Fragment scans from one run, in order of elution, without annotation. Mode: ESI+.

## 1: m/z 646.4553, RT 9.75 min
117.0907(5435), 233.1775(2546), 244.1647(2515), 267.1797(3167), 325.2201(2190), 337.1050(10000), 389.2549(3354), 409.2642(2484), 447.2911(3198), 621.4169(2981)

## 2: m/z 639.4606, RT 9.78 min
81.0309(6401), 117.0907(8467), 175.1326(6797), 247.8299(10000), 248.1616(6245), 380.2425(7617), 389.2510(8335), 409.2713(8042), 447.2957(10000), 467.3085(5610)

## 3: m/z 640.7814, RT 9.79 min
81.0305(8628), 99.0800(8936), 117.0906(9570), 175.1320(6953), 244.1679(6650), 247.8309(9189), 380.2538(7412), 389.2484(7231), 438.2881(10000), 447.2938(8755)

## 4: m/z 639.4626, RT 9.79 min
81.0322(5552), 87.0437(6221), 117.0916(7856), 247.8308(10000), 267.1780(6890), 273.1852(7183), 389.2536(6997), 467.3066(6245), 505.3372(5713), 621.4144(5576)

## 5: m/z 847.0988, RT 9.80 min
99.0804(2190), 677.5127(4172), 678.5188(3540), 807.9984(10000), 826.5740(1887), 843.5650(2659), 844.0497(2231), 844.5723(2947), 845.0670(2905), 847.1017(3003)

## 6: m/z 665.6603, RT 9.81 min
101.0704(2920), 311.2935(2761), 327.0816(3206), 381.3882(8096), 383.4035(10000), 647.6473(7588), 648.6445(2888), 663.4556(8760), 663.6401(4888), 665.6642(7017)

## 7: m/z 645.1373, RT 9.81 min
81.0307(7007), 117.0911(9575), 247.8313(6104), 267.1824(4915), 305.8713(6104), 371.2401(5000), 389.2539(10000), 447.2936(5732), 505.3343(4915), 621.4176(7827)

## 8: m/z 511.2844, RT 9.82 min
142.9372(10000), 160.9458(1602), 253.2615(1210), 254.2483(2045), 281.3072(801), 282.2783(2146), 283.2910(801), 508.5803(1584), 509.5001(1976), 511.2897(1227)

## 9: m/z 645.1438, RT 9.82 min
117.0914(8237), 186.1248(6948), 233.1742(6001), 267.1792(8711), 273.1848(6748), 389.2504(8745), 447.2933(10000), 505.3343(9697), 621.4142(9526), 643.4916(6172)

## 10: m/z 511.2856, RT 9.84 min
89.0610(870), 142.9389(10000), 160.9486(1619), 253.2654(657), 254.2460(992), 255.2508(626), 282.2766(2473), 283.2837(1359), 508.5839(1497), 509.4185(611)

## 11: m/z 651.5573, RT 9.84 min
337.1050(5166), 338.1054(858), 648.1089(5771), 648.4434(10000), 648.7771(6187), 649.1095(2888), 649.4481(1193), 649.6740(258), 649.7775(364), 651.5519(2507)

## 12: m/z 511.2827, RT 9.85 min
142.9386(10000), 144.9368(731), 160.9485(1017), 254.2507(1526), 282.2778(1193), 508.5362(922), 508.5750(906), 509.4554(970), 509.5043(1224), 511.2871(1224)

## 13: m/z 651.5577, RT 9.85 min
337.1051(4993), 338.1095(881), 648.1115(6348), 648.4435(10000), 648.7758(5605), 649.1116(2661), 649.4459(1209), 649.6677(265), 649.7830(515), 651.5548(4343)

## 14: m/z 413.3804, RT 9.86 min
97.0667(833), 101.0724(627), 109.0639(2676), 116.9765(423), 213.1706(448), 357.3119(525), 380.2704(563), 380.7801(474), 411.3041(448), 413.3792(10000)

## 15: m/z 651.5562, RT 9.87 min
337.1047(9004), 338.1086(1924), 339.1157(291), 648.1099(6309), 648.4423(10000), 648.7780(6084), 649.1130(4187), 649.4493(1353), 649.7769(540), 651.5491(6338)

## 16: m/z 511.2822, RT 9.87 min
117.0609(518), 142.9374(10000), 144.9321(929), 160.9507(2776), 254.2508(1771), 271.2723(745), 508.3397(983), 508.5853(853), 509.5121(1069), 511.2823(1231)

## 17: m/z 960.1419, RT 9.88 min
87.0442(876), 621.4230(662), 795.5433(693), 936.6426(683), 937.1385(870), 937.6321(640), 957.1659(2667), 957.6642(3503), 958.1839(4985), 960.1432(10000)

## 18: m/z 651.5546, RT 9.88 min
337.1056(10000), 338.1087(2321), 647.7595(606), 648.1090(7759), 648.4410(9019), 648.7767(5244), 649.1111(1908), 649.4507(1331), 649.6700(602), 651.5550(8262)

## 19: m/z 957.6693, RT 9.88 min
87.0438(6591), 447.2896(2532), 505.3376(2507), 563.3837(3296), 679.4658(2248), 737.5057(2507), 936.6312(3605), 937.1361(4017), 955.1741(2507), 957.6613(10000)

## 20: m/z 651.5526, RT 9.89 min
337.1051(9263), 338.1076(1456), 648.1058(4282), 648.4447(7715), 648.7766(4377), 648.8779(478), 649.1186(2391), 649.4395(831), 649.6570(1091), 651.5546(10000)

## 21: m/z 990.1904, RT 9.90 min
117.0901(471), 175.1341(663), 233.1749(454), 337.1057(750), 986.6961(413), 987.2097(1227), 987.6964(1111), 988.2015(628), 988.6782(3483), 990.1896(10000)

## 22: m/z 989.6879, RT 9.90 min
81.0328(360), 447.3010(399), 737.4954(403), 795.5453(337), 902.6397(337), 986.1931(457), 986.7053(786), 987.2098(2820), 987.7102(2888), 989.6840(10000)

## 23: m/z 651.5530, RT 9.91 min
242.2833(972), 337.1041(10000), 338.1102(1798), 339.1092(778), 648.1058(3416), 648.4445(5459), 648.7761(3530), 649.1061(1305), 649.6589(1570), 651.5547(6343)

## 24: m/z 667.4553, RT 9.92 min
81.0315(611), 117.0914(848), 175.1325(519), 186.1239(533), 215.1482(428), 233.1751(473), 267.1750(618), 447.2926(438), 665.7988(562), 667.4575(10000)

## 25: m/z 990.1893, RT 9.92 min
117.0902(424), 175.1342(393), 621.4185(324), 737.5025(336), 986.2022(308), 987.2113(1185), 987.7171(1489), 988.2244(685), 988.6809(2363), 990.1909(10000)

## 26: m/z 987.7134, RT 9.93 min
81.0300(2432), 117.0903(6958), 175.1295(2856), 563.3755(2462), 737.5027(3373), 851.5875(2219), 853.5908(3464), 969.6606(3557), 986.1841(4619), 987.7068(10000)

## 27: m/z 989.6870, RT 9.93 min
87.0443(372), 505.3428(253), 679.4668(240), 737.5033(274), 795.5349(322), 986.1951(429), 986.6896(613), 987.2087(2561), 987.7068(2240), 989.6888(10000)

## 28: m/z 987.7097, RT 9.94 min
87.0445(3357), 117.0891(1624), 233.1745(1733), 563.3808(2353), 679.4609(2809), 737.4994(2591), 795.5399(1842), 853.5853(2882), 986.1908(2079), 987.7134(10000)

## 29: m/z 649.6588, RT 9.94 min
108.0847(530), 184.1337(784), 231.9427(526), 242.2820(1293), 337.1048(10000), 338.1059(1636), 408.3798(579), 647.4326(2625), 648.1093(2357), 649.6616(2625)

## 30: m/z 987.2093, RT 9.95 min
87.0439(1780), 117.0907(2778), 175.1350(1895), 331.2102(2399), 505.3362(2285), 621.4144(2122), 679.4590(1907), 680.4688(2474), 737.4961(1869), 987.2055(10000)

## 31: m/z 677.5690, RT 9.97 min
142.9380(2333), 264.8421(582), 337.1031(3875), 365.1351(10000), 366.1424(1593), 511.2935(740), 631.4025(569), 663.4451(702), 675.4523(613), 677.5698(7710)

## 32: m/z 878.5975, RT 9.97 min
157.1215(742), 585.0878(628), 756.0384(548), 855.6012(1050), 856.5981(582), 874.6103(719), 875.1215(582), 876.1215(1713), 876.6180(2067), 878.6028(10000)

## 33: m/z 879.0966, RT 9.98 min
117.0913(585), 158.1248(972), 429.2791(533), 855.5924(1201), 856.0888(669), 875.1036(909), 876.1182(1128), 876.6182(1620), 877.1304(1024), 879.0953(10000)

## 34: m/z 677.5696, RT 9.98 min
101.0718(532), 142.9386(2783), 337.1038(4307), 338.1056(1230), 365.1375(10000), 366.1432(1014), 631.4009(609), 674.5028(518), 675.4508(1035), 677.5692(7349)

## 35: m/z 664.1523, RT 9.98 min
99.0788(3804), 117.0901(10000), 175.1321(3623), 186.1255(4443), 244.1640(3425), 389.2569(4492), 447.2921(4802), 505.3324(4016), 563.3724(3459), 621.4183(4902)

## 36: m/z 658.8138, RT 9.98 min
81.0314(6685), 99.0785(4585), 117.0909(10000), 186.1268(4556), 244.1707(4734), 247.8293(6123), 389.2515(7070), 409.2763(6006), 438.2878(7959), 447.2941(8462)

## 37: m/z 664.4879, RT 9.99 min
81.0323(6265), 87.0451(5742), 117.0915(9888), 215.1402(6992), 267.1775(10000), 305.8722(6948), 389.2517(7676), 447.2949(7925), 505.3355(7812), 621.4150(7788)

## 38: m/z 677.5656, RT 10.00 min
142.9380(2283), 264.8484(758), 337.1031(5562), 338.1050(1359), 365.1371(10000), 366.1335(1584), 511.2854(571), 675.4952(1014), 675.9781(435), 677.5706(9062)

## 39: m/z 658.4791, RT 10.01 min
117.0908(10000), 233.1744(5386), 247.8333(4800), 267.1797(5645), 302.2083(4685), 389.2515(3887), 409.2641(4004), 438.2871(5107), 505.3401(4661), 563.3720(4121)

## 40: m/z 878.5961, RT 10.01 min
87.0442(1201), 313.1937(1463), 707.5009(881), 855.5919(1763), 856.0925(1295), 874.0885(1031), 874.5671(1125), 876.1166(2458), 876.6182(2945), 878.6014(10000)

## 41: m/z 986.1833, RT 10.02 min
87.0438(7251), 99.0812(2874), 563.3794(3313), 621.4175(3679), 679.4620(2922), 737.4965(4329), 795.5393(3323), 911.6306(2949), 984.2119(2720), 986.1888(10000)

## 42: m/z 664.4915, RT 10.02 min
87.0441(6709), 117.0918(7153), 267.1765(5635), 380.2484(4722), 389.2537(5635), 447.2964(10000), 467.3102(4758), 505.3338(6260), 563.3784(5562), 621.4203(5762)

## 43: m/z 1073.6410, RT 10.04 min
988.6722(2070), 989.1610(3196), 989.6839(6191), 990.1877(10000), 990.6894(6079), 991.1968(2404), 991.7081(1311), 992.1777(437), 1069.1863(562), 1070.2039(447)

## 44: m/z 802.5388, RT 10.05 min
81.0309(1106), 87.0432(4526), 117.0896(2140), 233.1742(1456), 258.1573(965), 798.8817(1070), 799.5592(1860), 800.5469(6194), 800.8884(4736), 802.5416(10000)

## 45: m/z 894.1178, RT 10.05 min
117.0901(1393), 133.0876(1865), 164.9217(1418), 337.1097(1194), 496.3000(1269), 667.7905(1368), 891.1337(1517), 891.6382(4503), 892.1368(1169), 894.1207(10000)

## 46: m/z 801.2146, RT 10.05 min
81.0706(2563), 87.0445(10000), 99.0819(2362), 101.0696(2712), 363.9145(2964), 661.4698(2412), 798.9020(4421), 799.2408(3818), 799.6058(3918), 801.2238(6079)

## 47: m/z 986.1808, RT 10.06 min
87.0448(4922), 447.2938(3247), 505.3340(4553), 563.3777(2871), 621.4246(3491), 737.5046(3655), 795.5458(2812), 853.5887(3599), 984.2130(2935), 986.1865(10000)

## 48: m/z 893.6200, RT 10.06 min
87.0448(1639), 137.1019(721), 164.9186(1459), 814.5554(1229), 815.5508(1147), 838.2551(1115), 889.9407(754), 891.1387(1492), 891.6539(2197), 893.6177(10000)

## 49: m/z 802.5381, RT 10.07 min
87.0442(1479), 101.0978(975), 203.1304(1724), 229.1453(1268), 799.5378(992), 799.9144(1073), 800.5281(1642), 800.5698(2000), 800.8749(2423), 802.5404(10000)

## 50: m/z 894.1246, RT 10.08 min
99.0806(1095), 101.0949(1016), 157.1228(1932), 175.1336(1295), 203.1307(1016), 297.1975(1056), 891.1371(2252), 891.6425(1554), 892.5810(1175), 894.1204(10000)

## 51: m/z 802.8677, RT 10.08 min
81.0323(2041), 87.0436(3639), 291.2078(901), 680.4639(885), 765.5032(1174), 800.0385(1054), 800.5467(4440), 800.8859(2108), 801.2236(1906), 802.8753(10000)

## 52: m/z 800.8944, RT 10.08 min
87.0447(9385), 117.0912(7178), 145.0845(5386), 175.1368(2358), 319.2097(2358), 337.1136(2666), 796.7932(2717), 797.5229(2461), 798.8965(3640), 800.8876(10000)

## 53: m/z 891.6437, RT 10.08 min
87.0433(6470), 99.0797(5293), 157.1198(4539), 229.1415(3276), 667.7894(4202), 706.2148(3025), 802.3324(3193), 815.5454(3276), 887.6195(3276), 891.6431(10000)

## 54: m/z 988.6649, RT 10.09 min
87.0448(1363), 621.4178(1287), 679.4562(1911), 737.5054(1387), 795.5410(1061), 853.5905(1184), 965.6553(1033), 986.1804(2538), 986.6844(3421), 988.6614(10000)

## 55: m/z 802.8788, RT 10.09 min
87.0445(2650), 101.0696(1308), 117.0926(1205), 175.1324(1377), 799.6109(1222), 800.5497(2324), 800.8855(4218), 801.0745(1102), 801.2280(1842), 802.8816(10000)

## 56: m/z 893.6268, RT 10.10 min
81.0320(752), 117.0907(1018), 157.1214(1283), 191.0295(664), 203.1280(693), 233.1672(811), 474.2893(693), 891.1370(1224), 891.6375(1785), 893.6200(10000)

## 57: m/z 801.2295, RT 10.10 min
81.0324(6057), 87.0440(10000), 157.1017(4576), 487.3250(4505), 797.6591(3802), 797.8597(3872), 798.8925(4790), 799.4802(4014), 799.5536(3872), 799.6412(4367)

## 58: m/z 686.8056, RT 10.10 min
175.1326(1107), 267.1833(2006), 667.4657(1644), 667.7992(1678), 668.4775(1090), 683.4551(1073), 684.4749(1921), 684.8210(1713), 685.1499(1418), 686.8029(10000)

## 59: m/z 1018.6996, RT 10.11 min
87.0429(1115), 200.1259(743), 932.0912(679), 989.1596(711), 989.6972(775), 1015.2211(792), 1016.2245(1050), 1016.6553(792), 1016.7689(1340), 1018.6964(10000)

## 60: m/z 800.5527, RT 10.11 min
87.0450(7632), 115.0765(3494), 175.1344(5542), 667.4584(2410), 728.9949(2249), 740.5419(1887), 787.2107(2129), 797.5956(3774), 798.9066(3252), 800.5582(10000)

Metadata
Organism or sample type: Homo sapiens
Instrument: maXis
This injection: material: feces
Project: Danone fermentation study
Tags: fecal, fermentation, fermented foods
